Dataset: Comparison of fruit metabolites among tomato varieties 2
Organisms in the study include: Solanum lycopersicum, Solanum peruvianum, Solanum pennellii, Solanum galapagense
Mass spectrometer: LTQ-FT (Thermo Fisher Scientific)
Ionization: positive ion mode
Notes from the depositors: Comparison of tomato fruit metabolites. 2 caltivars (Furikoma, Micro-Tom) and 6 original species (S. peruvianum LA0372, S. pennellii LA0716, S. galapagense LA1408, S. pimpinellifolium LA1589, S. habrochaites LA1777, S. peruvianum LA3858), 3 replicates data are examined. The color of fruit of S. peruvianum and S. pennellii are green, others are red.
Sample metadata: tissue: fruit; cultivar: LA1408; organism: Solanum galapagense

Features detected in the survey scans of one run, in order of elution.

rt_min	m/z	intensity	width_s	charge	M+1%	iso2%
46.47	730.542	2.9e4	109	-	-	-
46.47	427.394	1.6e4	16	-	-	-
46.47	1123.720	8.0e3	30	-	-	-
46.47	1140.618	7.7e3	22	-	-	-
46.47	740.496	7.6e3	16	-	-	-
46.50	784.556	3.0e4	26	-	-	-
46.50	381.036	2.7e4	66	-	-	-
46.50	309.998	2.1e4	27	-	-	-
46.50	382.030	1.7e4	47	-	-	-
46.50	541.618	1.2e4	14	-	-	-
46.50	239.212	7.5e3	19	-	-	-
46.50	612.291	5.0e3	14	-	-	-
46.56	731.544	1.6e4	86	-	-	-
46.56	1393.869	1.0e4	31	-	-	-
46.56	607.256	9.7e3	12	-	-	-
46.56	609.312	7.1e3	9	-	-	-
46.59	609.292	3.3e4	49	1	35	-
46.61	236.186	8.9e3	34	-	-	-
46.64	818.416	1.1e4	33	-	-	-
46.64	785.622	6.4e3	14	-	-	-
46.67	445.405	1.7e4	44	-	-	-
46.67	236.189	3.8e3	23	-	-	-
46.70	308.001	2.4e4	10	-	-	-
46.70	235.175	6.2e3	16	-	-	-
46.79	427.395	3.0e4	29	-	-	-
46.79	470.358	9.5e3	38	-	-	-
46.82	309.998	2.7e4	36	-	-	-
46.82	266.233	2.0e4	37	-	-	-
46.82	758.588	6.8e3	9	-	-	-
46.84	705.498	2.2e4	12	-	-	-
46.87	746.500	1.1e4	17	-	-	-
46.90	308.001	2.4e4	17	-	-	-
46.90	382.030	1.8e4	47	-	-	-
46.90	376.023	6.2e3	29	-	-	-
46.93	376.050	6.6e3	15	-	-	-
46.93	235.185	4.7e3	25	-	-	-
46.96	377.042	9.2e4	77	-	-	-
46.96	779.572	1.5e4	37	-	-	-
46.99	403.234	9.0e4	10	1	22	-
46.99	420.260	1.9e4	8	-	-	-
46.99	425.216	1.8e4	10	-	-	-
46.99	958.651	1.7e4	42	1	56	-
46.99	403.228	1.3e4	8	-	-	-
47.01	609.240	1.0e4	15	-	-	-
47.10	673.484	1.1e4	13	-	-	-
47.10	941.625	1.0e4	23	-	-	-
47.10	1101.662	9.4e3	39	-	-	-
47.15	249.206	1.4e4	47	-	-	-
47.18	236.184	8.9e4	15	-	-	-
47.18	810.383	9.1e3	23	-	-	-
47.21	705.498	5.6e4	12	1	39	-
47.21	722.524	2.7e4	10	1	33	-
47.24	617.516	1.9e4	51	-	-	-
47.24	611.278	8.2e3	20	-	-	-
47.27	308.001	2.4e4	22	-	-	-
47.27	482.326	2.1e4	27	-	-	-
47.27	811.403	1.0e4	17	-	-	-
47.27	1103.711	9.4e3	25	-	-	-
47.27	380.042	6.4e3	33	-	-	-
47.29	726.362	1.3e4	69	-	-	-
47.29	1253.535	1.0e4	17	-	-	-
47.35	273.076	9.0e3	33	-	-	-
47.38	610.301	8.2e3	35	-	-	-
47.38	553.598	8.1e3	12	-	-	-
47.40	309.998	1.9e4	21	-	-	-
47.46	236.184	9.3e4	10	-	-	-
47.46	266.233	1.9e4	31	-	-	-
47.46	609.241	7.0e3	31	-	-	-
47.51	1139.614	1.2e4	23	-	-	-
47.54	698.561	2.0e4	44	-	-	-
47.54	1393.870	1.1e4	7	-	-	-
47.57	1102.665	4.8e3	13	-	-	-
47.59	705.497	2.3e4	12	-	-	-
47.62	308.001	2.1e4	15	-	-	-
47.62	1366.852	1.3e4	12	-	-	-
47.62	818.417	1.0e4	30	-	-	-
47.62	740.553	8.3e3	47	-	-	-
47.62	609.312	6.1e3	12	-	-	-
47.65	540.933	7.2e3	13	-	-	-
47.65	611.277	6.0e3	25	-	-	-
47.68	607.255	5.3e3	13	-	-	-
47.70	236.184	9.2e4	12	-	-	-
47.70	759.556	1.6e4	18	-	-	-
47.70	740.540	1.6e4	47	-	-	-
47.70	1123.718	7.2e3	20	-	-	-
47.73	381.036	3.0e4	20	-	-	-
47.73	382.030	1.8e4	172	-	-	-
47.73	379.044	6.7e3	38	-	-	-
47.73	376.023	5.4e3	17	-	-	-
47.76	740.508	3.2e4	93	1	47	-
47.76	742.534	3.0e4	57	-	-	-
47.76	1087.690	2.2e4	15	1	67	-
47.76	496.429	2.1e4	14	1	44	-
47.76	235.185	7.8e3	61	-	-	-
47.79	517.367	5.5e4	14	-	-	-
47.79	479.403	5.4e4	12	1	33	-
47.79	461.400	4.6e4	14	1	42	-
47.79	510.453	3.9e4	15	-	-	-
47.79	443.389	2.8e4	14	-	-	-
47.79	501.385	2.7e4	12	-	-	-
